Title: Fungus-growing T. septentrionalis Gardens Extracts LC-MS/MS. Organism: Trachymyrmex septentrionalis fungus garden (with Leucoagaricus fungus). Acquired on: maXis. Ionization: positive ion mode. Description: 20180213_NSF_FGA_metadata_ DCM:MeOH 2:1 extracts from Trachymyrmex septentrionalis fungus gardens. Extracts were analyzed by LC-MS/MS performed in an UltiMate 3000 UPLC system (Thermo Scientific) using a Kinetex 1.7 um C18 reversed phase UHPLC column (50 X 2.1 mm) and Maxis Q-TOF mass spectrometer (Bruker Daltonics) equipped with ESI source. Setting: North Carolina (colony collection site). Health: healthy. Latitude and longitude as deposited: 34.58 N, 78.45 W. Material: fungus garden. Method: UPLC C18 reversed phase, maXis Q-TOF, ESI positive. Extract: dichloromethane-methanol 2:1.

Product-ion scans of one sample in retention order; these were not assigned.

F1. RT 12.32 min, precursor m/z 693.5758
MZ, Relative intensity
693.5732, 100
115.0897, 48
411.3266, 36
375.2968, 25
393.3126, 23
429.3358, 17
412.3173, 15
261.2219, 15
676.5734, 14
265.2480, 13
216.9213, 13
133.0972, 12
690.5331, 12
399.3206, 12

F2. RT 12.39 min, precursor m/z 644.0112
MZ, Relative intensity
115.0877, 100
641.5464, 43
349.2856, 43
385.3044, 39
644.0096, 39
386.3128, 30
368.2830, 24
403.3154, 21
367.2902, 16
294.2774, 16
321.2837, 15
159.0786, 13
314.0473, 12
320.0899, 12

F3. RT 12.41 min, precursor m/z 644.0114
MZ, Relative intensity
644.0096, 100
115.0875, 87
385.3059, 33
349.2996, 32
641.5422, 32
403.3169, 26
371.3347, 25
386.2950, 20
133.0985, 19
404.3299, 18
141.0690, 18
159.0757, 17
331.2800, 15
368.2841, 14

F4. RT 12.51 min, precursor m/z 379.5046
MZ, Relative intensity
115.9611, 100
133.9701, 29
295.1989, 22
298.9729, 19
271.9463, 19
316.9494, 17
311.9294, 17
313.2060, 17
355.9496, 16
280.9807, 16
313.9342, 16
187.0318, 15
294.9411, 15
222.9023, 15

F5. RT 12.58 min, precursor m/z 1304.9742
MZ, Relative intensity
701.9619, 100
703.9632, 49
711.9604, 42
1304.9650, 35
702.9682, 17
683.9542, 16
713.9666, 13
685.9470, 11
622.0278, 9
704.9805, 8
246.8591, 6
700.9500, 6
316.8800, 6
230.8959, 5

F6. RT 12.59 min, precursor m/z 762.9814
MZ, Relative intensity
677.9598, 100
721.9550, 58
602.0196, 30
678.9678, 24
695.9683, 21
539.9995, 21
705.9823, 12
520.0021, 12
722.9593, 11
740.9688, 10
675.9659, 10
393.9698, 9
739.9733, 9
723.9777, 9

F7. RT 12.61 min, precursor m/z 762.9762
MZ, Relative intensity
721.9509, 100
677.9564, 89
602.0210, 63
695.9785, 40
739.9623, 25
678.9587, 17
696.9733, 13
719.9376, 13
722.9463, 11
540.0034, 11
518.0049, 11
705.9454, 10
638.9374, 10
623.0338, 9

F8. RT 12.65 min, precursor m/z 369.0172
MZ, Relative intensity
186.9712, 100
195.8560, 97
366.3657, 96
318.9897, 83
214.9175, 79
279.0766, 75
296.9956, 74
269.9896, 73
282.8303, 73
156.0196, 72
229.9200, 69
328.9639, 68
237.8858, 67
299.1936, 64

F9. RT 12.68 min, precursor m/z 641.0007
MZ, Relative intensity
602.0319, 100
538.0148, 37
356.7620, 30
382.8345, 29
485.2029, 27
230.8853, 25
640.9953, 25
503.6748, 25
620.9778, 24
516.8049, 24
248.9052, 23
470.7921, 23
177.9780, 23
385.3117, 21

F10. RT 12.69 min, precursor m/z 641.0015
MZ, Relative intensity
602.0424, 100
640.9984, 62
603.0290, 41
464.1631, 39
503.7044, 30
315.8170, 28
516.8437, 27
512.8729, 27
601.9974, 26
230.9048, 22
536.9471, 22
221.9562, 22
512.6751, 22
538.0150, 22

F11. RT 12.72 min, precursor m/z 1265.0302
MZ, Relative intensity
644.0087, 100
645.0123, 16
622.0154, 12
230.8950, 8
287.2000, 8
852.7556, 6
949.2971, 6
603.0333, 5
646.0188, 5
267.9202, 5
888.8468, 5
659.2280, 5
721.5122, 5
723.9846, 5

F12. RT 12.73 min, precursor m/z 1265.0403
MZ, Relative intensity
644.0087, 100
645.0127, 34
622.0305, 30
483.5414, 10
869.5313, 9
589.6403, 8
783.9659, 8
858.1451, 7
230.8839, 7
604.5439, 7
576.6359, 7
273.9023, 6
536.6474, 6
714.9641, 6

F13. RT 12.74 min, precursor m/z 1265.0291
MZ, Relative intensity
644.0085, 100
645.0059, 16
622.0427, 14
646.0256, 8
705.9703, 7
574.3613, 7
634.6249, 6
747.6689, 6
869.9027, 6
827.4335, 6
643.8380, 6
877.8303, 5
643.0325, 5
230.9019, 5

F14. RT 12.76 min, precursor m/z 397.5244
MZ, Relative intensity
115.9602, 100
133.9714, 50
113.9638, 22
131.9768, 19
373.9719, 17
353.9607, 15
307.9861, 14
318.9772, 14
308.9795, 13
297.9788, 13
286.9658, 13
295.9821, 11
243.9022, 10
331.9599, 10

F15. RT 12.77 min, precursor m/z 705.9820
MZ, Relative intensity
644.0078, 100
645.0168, 31
680.0070, 20
602.0134, 19
686.9203, 18
511.1384, 18
579.6945, 18
603.0140, 16
528.9003, 16
622.0233, 16
426.1750, 16
623.0474, 15
558.8878, 15
546.4069, 14

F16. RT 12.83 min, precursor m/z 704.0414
MZ, Relative intensity
644.0118, 100
685.9749, 23
582.0054, 14
645.0159, 14
545.0593, 12
602.0342, 12
602.1169, 11
622.0162, 10
629.2137, 10
351.9597, 10
560.5825, 10
643.5540, 10
523.0087, 10
489.7063, 9

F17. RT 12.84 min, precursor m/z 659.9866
MZ, Relative intensity
602.0173, 100
246.8659, 28
434.9741, 20
483.8448, 20
404.8444, 15
340.8938, 15
493.3409, 15
639.9681, 14
511.7081, 14
545.6271, 13
286.9418, 12
284.9688, 12
641.4814, 12
328.9281, 12

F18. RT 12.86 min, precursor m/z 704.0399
MZ, Relative intensity
644.0132, 100
645.0090, 22
342.9810, 19
679.9899, 19
380.0981, 18
562.8088, 17
570.7129, 16
425.2387, 15
602.0272, 15
604.0463, 15
622.0367, 13
612.7598, 12
365.2203, 12
648.9986, 12

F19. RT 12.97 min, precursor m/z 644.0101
MZ, Relative intensity
602.0266, 100
644.0079, 97
639.9689, 38
497.9890, 33
455.9814, 24
167.9864, 21
363.0365, 18
274.8093, 17
316.9436, 17
641.5071, 16
391.7767, 16
519.9748, 15
622.0187, 15
230.8925, 15

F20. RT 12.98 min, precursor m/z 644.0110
MZ, Relative intensity
644.0131, 100
602.0204, 66
582.0242, 27
602.1725, 20
459.9884, 19
583.0419, 18
308.9024, 16
185.9544, 15
268.9259, 15
248.9095, 15
268.9903, 14
475.6878, 14
361.8744, 13
369.9139, 13

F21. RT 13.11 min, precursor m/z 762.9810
MZ, Relative intensity
677.9647, 100
721.9509, 67
739.9651, 56
602.0324, 52
695.9807, 39
540.0016, 23
722.9599, 20
678.9573, 17
478.0054, 16
706.0198, 16
693.9675, 16
520.0080, 16
675.9617, 16
393.9716, 15

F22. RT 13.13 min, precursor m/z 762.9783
MZ, Relative intensity
677.9557, 100
721.9381, 45
739.9574, 39
602.0140, 25
695.9680, 21
540.0134, 19
678.9729, 18
696.0259, 14
705.9814, 13
693.9581, 12
696.9603, 12
697.9703, 12
622.0422, 11
657.9568, 11

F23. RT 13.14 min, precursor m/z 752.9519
MZ, Relative intensity
711.9308, 100
540.0025, 34
729.9318, 33
691.9236, 27
602.0244, 26
705.9841, 25
713.9674, 24
520.0038, 24
582.0065, 22
497.9984, 19
394.9853, 18
604.0920, 18
730.9311, 18
622.0347, 18

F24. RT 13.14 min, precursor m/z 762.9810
MZ, Relative intensity
677.9637, 100
602.0191, 61
721.9479, 60
695.9706, 46
705.9741, 27
675.9633, 24
723.9529, 22
540.0212, 19
393.9758, 17
622.0245, 16
739.9748, 16
638.9675, 15
338.9585, 14
739.9199, 14

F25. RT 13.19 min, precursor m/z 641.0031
MZ, Relative intensity
602.0260, 100
603.0275, 15
480.0154, 14
285.9145, 13
582.0206, 13
168.0078, 10
308.9866, 9
455.9886, 9
558.7708, 9
637.9709, 8
517.9940, 8
542.1153, 8
412.9648, 7
601.9232, 6

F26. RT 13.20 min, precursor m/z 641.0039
MZ, Relative intensity
602.0233, 100
540.0065, 27
640.9959, 20
270.9846, 16
310.9838, 13
524.8007, 13
622.0045, 13
518.0285, 12
547.7943, 11
418.9482, 11
562.0135, 11
541.9963, 10
399.9533, 9
603.0374, 8

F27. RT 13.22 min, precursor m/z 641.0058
MZ, Relative intensity
602.0181, 100
640.9998, 59
328.8881, 13
623.1108, 13
427.1124, 11
593.6564, 11
602.2667, 11
380.7852, 11
603.0764, 10
527.3964, 10
520.0045, 9
542.0054, 9
582.0002, 9
502.0216, 8

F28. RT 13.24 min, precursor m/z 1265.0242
MZ, Relative intensity
644.0175, 100
835.0546, 19
622.0330, 13
1160.7958, 11
1047.8893, 10
882.1293, 10
567.3880, 9
551.8807, 9
873.4813, 9
865.6550, 8
644.9978, 7
1110.1193, 7
645.8605, 5
1179.4863, 5

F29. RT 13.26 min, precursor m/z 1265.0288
MZ, Relative intensity
644.0134, 100
622.0275, 34
645.0236, 24
646.0299, 17
678.8515, 15
626.7656, 15
623.9457, 14
623.0550, 14
666.9508, 13
959.4198, 11
1191.5878, 11
633.5809, 10
861.3781, 10
643.9281, 10

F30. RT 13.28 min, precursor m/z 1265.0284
MZ, Relative intensity
644.0090, 100
645.0166, 30
646.0092, 18
623.0477, 14
721.9653, 14
692.7017, 13
648.5733, 11
477.1239, 10
843.6620, 9
605.0031, 9
623.5925, 9
497.6979, 7
537.4805, 7
680.6390, 7

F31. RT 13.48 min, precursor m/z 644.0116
MZ, Relative intensity
644.0026, 100
602.0219, 61
603.0053, 13
359.8021, 13
639.9074, 10
540.1245, 9
517.9982, 8
310.9977, 8
640.0128, 7
582.0820, 7
502.8296, 7
499.9829, 7
330.9517, 6
455.9833, 6

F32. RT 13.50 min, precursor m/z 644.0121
MZ, Relative intensity
644.0143, 100
602.0307, 69
639.9767, 24
538.0157, 22
582.0240, 17
203.9673, 16
477.9896, 14
427.5004, 12
481.1594, 12
498.9916, 11
349.9636, 11
455.9957, 11
365.0655, 11
336.0125, 11

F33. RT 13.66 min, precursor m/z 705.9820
MZ, Relative intensity
644.0057, 100
602.0151, 46
603.0120, 26
582.0077, 22
623.0436, 17
518.0076, 15
579.9793, 15
509.9547, 14
394.0214, 13
622.0199, 13
685.9705, 13
436.6859, 12
643.9553, 12
562.0076, 12

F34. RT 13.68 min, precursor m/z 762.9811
MZ, Relative intensity
677.9626, 100
721.9569, 43
695.9821, 34
739.9670, 24
541.0247, 21
347.8191, 17
540.0161, 17
678.9966, 17
602.0142, 17
140.0701, 16
719.9493, 16
287.9439, 14
403.9457, 14
676.9481, 14

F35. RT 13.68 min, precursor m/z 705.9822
MZ, Relative intensity
644.0124, 100
705.9816, 34
602.0213, 23
602.0616, 18
659.9810, 12
393.9693, 11
582.0178, 10
685.9578, 9
685.9916, 9
542.0263, 8
677.9791, 8
623.0365, 7
439.9435, 7
307.0003, 7

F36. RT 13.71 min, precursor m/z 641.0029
MZ, Relative intensity
602.0222, 100
603.0302, 36
353.9624, 11
290.2112, 10
604.0065, 9
631.9918, 9
229.0500, 9
398.9620, 7
603.0850, 7
369.1031, 7
393.9656, 7
391.0260, 6
538.0344, 6
539.6616, 6

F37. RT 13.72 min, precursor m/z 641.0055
MZ, Relative intensity
602.0233, 100
641.0001, 23
603.0188, 21
519.9935, 20
622.0222, 17
602.2221, 14
328.9904, 13
631.0384, 13
300.0268, 12
582.0497, 12
602.9761, 12
417.0666, 11
231.9455, 11
479.0064, 11

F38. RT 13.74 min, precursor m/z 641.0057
MZ, Relative intensity
602.0179, 100
603.0244, 30
539.8940, 18
582.0175, 17
314.8788, 16
439.9835, 13
518.8561, 12
520.0063, 12
310.9238, 12
580.0070, 11
503.7383, 11
540.0046, 11
371.0678, 10
595.3871, 10

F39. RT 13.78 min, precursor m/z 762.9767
MZ, Relative intensity
677.9654, 100
602.0199, 71
721.9706, 50
739.9565, 38
603.0215, 23
676.0003, 23
740.9943, 21
695.9489, 19
678.9570, 19
705.8918, 17
393.9428, 17
705.9853, 16
601.9800, 16
311.9284, 16

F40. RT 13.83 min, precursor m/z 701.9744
MZ, Relative intensity
644.0145, 100
602.0208, 43
602.0629, 17
640.9907, 13
578.9572, 12
272.8626, 11
694.9848, 10
304.8785, 10
500.9453, 10
544.9803, 9
606.0225, 9
582.0288, 9
677.9634, 9
645.0320, 9

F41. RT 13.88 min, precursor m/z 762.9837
MZ, Relative intensity
677.9664, 100
540.0057, 42
721.9679, 37
695.9707, 35
602.0340, 28
722.9576, 26
705.9709, 22
739.9598, 22
142.9427, 18
622.0436, 17
128.0641, 16
482.9249, 15
518.0294, 14
720.9489, 14

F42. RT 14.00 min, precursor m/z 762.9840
MZ, Relative intensity
677.9658, 100
695.9847, 32
705.9864, 29
622.0288, 22
485.9346, 22
677.9083, 20
602.0428, 20
539.9978, 17
583.0138, 17
721.9540, 16
642.7416, 15
740.5161, 15
723.0706, 14
510.8536, 14

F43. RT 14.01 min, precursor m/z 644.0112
MZ, Relative intensity
644.0103, 100
602.0278, 27
582.0324, 13
604.0269, 13
639.9742, 10
562.0067, 9
455.9976, 8
433.9899, 7
476.7761, 7
250.9743, 7
620.9659, 6
603.0282, 6
416.9552, 6
620.8860, 6

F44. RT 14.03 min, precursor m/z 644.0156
MZ, Relative intensity
644.0134, 100
602.0291, 96
603.0192, 19
103.0087, 18
603.0468, 17
476.0095, 16
157.9764, 16
518.0118, 14
330.8355, 14
290.9895, 12
642.0237, 12
540.0159, 11
542.2419, 10
582.0190, 10
